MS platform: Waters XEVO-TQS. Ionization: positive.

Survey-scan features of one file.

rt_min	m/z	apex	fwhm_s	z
7.29	678.489	1.3e8	8	-
7.29	678.425	1.3e8	8	-
7.29	678.361	1.3e8	8	-
7.29	678.297	1.3e8	8	-
7.29	678.233	1.3e8	8	-
7.29	678.169	1.3e8	8	-
7.29	678.105	1.3e8	8	-
7.29	678.041	1.3e8	8	-
7.29	570.230	1.3e8	12	-
7.29	722.342	1.3e8	6	-
7.29	722.406	1.3e8	6	-
7.29	678.681	1.3e8	8	-
7.29	722.086	1.3e8	6	-
7.29	252.212	1.3e8	12	-
7.29	251.699	1.3e8	12	-
7.29	251.635	1.1e8	12	-
7.29	251.571	1.0e8	12	-
7.29	253.876	1.0e8	10	-
7.29	253.940	9.9e7	10	-
7.29	254.004	9.2e7	12	-
7.29	254.132	9.0e7	10	-
7.32	633.995	1.3e8	8	-
7.32	634.123	1.3e8	8	-
7.32	634.187	1.3e8	8	-
7.32	634.251	1.3e8	8	-
7.32	634.315	1.3e8	8	-
7.32	634.379	1.3e8	8	-
7.32	634.443	1.3e8	8	-
7.32	634.507	1.3e8	8	-
7.32	634.571	1.3e8	8	-
7.32	634.635	1.3e8	8	-
7.32	634.699	1.3e8	8	-
7.32	589.885	1.3e8	8	-
7.32	589.949	1.3e8	8	-
7.32	590.013	1.3e8	8	-
7.32	590.077	1.3e8	8	-
7.32	590.141	1.3e8	8	-
7.32	590.205	1.3e8	8	-
7.32	590.333	1.3e8	8	-
7.32	590.397	1.3e8	8	-
7.32	590.461	1.3e8	8	-
7.32	590.525	1.3e8	8	-
7.32	590.589	1.3e8	8	-
7.32	590.269	1.3e8	8	-
7.32	360.422	1.3e8	169	-
7.32	359.526	1.3e8	165	-
7.32	359.590	1.3e8	165	-
7.32	502.495	1.3e8	8	-
7.32	502.559	1.3e8	8	-
7.32	546.606	1.3e8	8	-
7.32	546.670	1.3e8	8	-
7.32	502.431	1.3e8	8	-
7.32	546.734	1.3e8	6	-
7.32	546.542	1.3e8	8	-
7.32	546.478	1.3e8	8	-
7.32	545.902	1.3e8	6	-
7.32	546.030	1.3e8	8	-
7.32	546.094	1.3e8	8	-
7.32	546.158	1.3e8	8	-
7.32	546.222	1.3e8	8	-
7.32	546.286	1.3e8	8	-
7.32	546.350	1.3e8	8	-
7.32	546.414	1.3e8	8	-
7.32	545.966	1.3e8	8	-
7.32	502.175	1.3e8	8	-
7.32	502.239	1.3e8	8	-
7.32	502.303	1.3e8	8	-
7.32	502.367	1.3e8	8	-
7.32	501.983	1.3e8	6	-
7.32	502.047	1.3e8	8	-
7.32	502.111	1.3e8	8	-
7.32	634.059	1.3e8	8	-
7.32	590.717	1.3e8	8	-
7.32	251.955	1.3e8	16	-
7.32	634.763	1.3e8	8	-
7.32	252.019	1.3e8	12	-
7.32	590.781	1.3e8	8	-
7.32	252.083	1.3e8	14	-
7.32	502.623	1.3e8	8	-
7.32	251.891	1.3e8	14	-
7.32	634.827	1.3e8	8	-
7.32	633.931	1.3e8	8	-
7.32	251.827	1.3e8	12	-
7.32	634.891	1.2e8	8	-
7.32	252.147	1.2e8	12	-
7.32	251.763	1.2e8	12	-
7.32	634.955	1.2e8	8	-
7.32	458.190	1.2e8	8	-
7.32	458.382	1.2e8	8	-
7.32	635.019	1.1e8	8	-
7.32	458.254	1.1e8	8	-
7.32	252.276	1.1e8	12	-
7.32	254.068	8.8e7	10	-
7.36	145.208	1.3e8	171	-
7.36	145.144	1.3e8	171	-
7.36	145.080	1.3e8	226	-
7.36	145.016	1.3e8	226	-
7.36	144.696	1.3e8	171	-
7.36	144.760	1.3e8	171	-
7.36	144.952	1.3e8	226	-
7.36	144.888	1.3e8	171	-
7.36	144.824	1.3e8	226	-
7.39	145.272	1.3e8	169	-
7.39	144.568	1.3e8	169	-
7.39	144.632	1.3e8	169	-
7.46	144.504	1.3e8	167	-
7.49	573.559	1.3e8	6	-
7.49	573.623	1.3e8	6	-
7.49	573.239	1.3e8	6	-
7.49	573.303	1.3e8	6	-
7.49	573.367	1.3e8	6	-
7.49	573.431	1.3e8	6	-
7.49	573.495	1.3e8	6	-
7.56	821.635	1.3e8	6	-
7.56	821.571	1.3e8	6	-
7.56	821.507	1.3e8	8	-
7.56	821.442	1.3e8	8	-
7.56	821.378	1.3e8	8	-
7.56	821.314	1.3e8	8	-
7.56	821.250	1.3e8	8	-
7.56	821.186	1.3e8	8	-
7.56	821.122	1.3e8	8	-
7.56	821.058	1.3e8	8	-
7.56	820.994	1.3e8	8	-
7.56	820.930	1.3e8	8	-
7.56	820.866	1.3e8	8	-
7.56	820.802	1.3e8	8	-
7.56	820.738	1.3e8	8	-
7.56	820.674	1.3e8	10	-
7.56	820.546	1.3e8	10	-
7.56	820.290	1.3e8	10	-
7.56	820.162	1.3e8	12	-
7.56	820.034	1.3e8	10	-
7.56	819.906	1.3e8	8	-
7.56	819.842	1.3e8	8	-
7.56	584.187	9.0e7	16	-
7.56	584.379	8.9e7	16	-
7.56	584.507	8.8e7	16	-
7.60	820.610	1.3e8	10	-
7.60	820.482	1.3e8	10	-
7.60	820.418	1.3e8	12	-
7.60	820.354	1.3e8	12	-
7.60	820.226	1.3e8	10	-
7.60	819.970	1.3e8	10	-
7.60	820.098	1.3e8	10	-
7.60	687.836	1.3e8	6	-
7.60	688.732	1.3e8	6	-
7.60	644.046	1.1e8	8	-
7.60	540.268	1.1e8	12	-
7.60	540.332	1.0e8	14	-
7.60	687.772	9.9e7	6	-
7.60	540.396	9.8e7	14	-
7.60	643.918	9.7e7	8	-
7.60	540.460	9.7e7	14	-
7.60	540.204	9.3e7	14	-
7.60	584.443	9.2e7	16	-
7.60	540.524	9.1e7	14	-
7.60	584.315	9.1e7	16	-
7.60	540.140	9.0e7	14	-
7.60	643.854	8.8e7	8	-
7.60	540.076	8.6e7	14	-
7.70	144.504	1.3e8	167	-
7.83	144.504	1.3e8	167	-
7.83	359.590	1.3e8	165	-
7.97	361.511	1.3e8	165	-
8.00	359.654	1.3e8	163	-
8.17	145.272	1.3e8	169	-
8.17	144.568	1.3e8	169	-
8.17	144.632	1.3e8	169	-
8.17	360.358	1.3e8	165	-
8.17	361.511	1.3e8	165	-
8.17	360.038	1.3e8	161	-
8.17	359.846	1.3e8	161	-
8.17	359.910	1.3e8	161	-
8.17	359.974	1.3e8	161	-
8.17	359.654	1.3e8	163	-
8.17	358.374	1.3e8	165	-
8.21	359.718	1.3e8	161	-
8.21	359.782	1.3e8	161	-
8.28	358.310	9.4e7	94	-
8.31	360.102	1.3e8	161	-
8.31	360.230	1.3e8	161	-
8.31	361.639	1.3e8	124	-
8.31	362.919	1.3e8	114	-
8.31	362.984	1.3e8	131	-
8.31	362.856	1.3e8	112	-
8.31	362.791	1.3e8	114	-
8.31	362.663	1.3e8	69	-
8.31	363.112	1.3e8	100	-
8.31	363.048	1.3e8	112	-
8.31	362.599	1.3e8	75	-
8.31	363.176	1.3e8	82	-
8.31	363.240	1.2e8	80	-
8.31	362.407	1.2e8	80	-
8.31	363.304	1.1e8	82	-
8.34	360.166	1.3e8	161	-
8.34	361.575	1.3e8	161	-
8.34	362.727	1.3e8	86	-
8.41	360.294	1.3e8	161	-
8.41	832.582	1.3e8	14	-
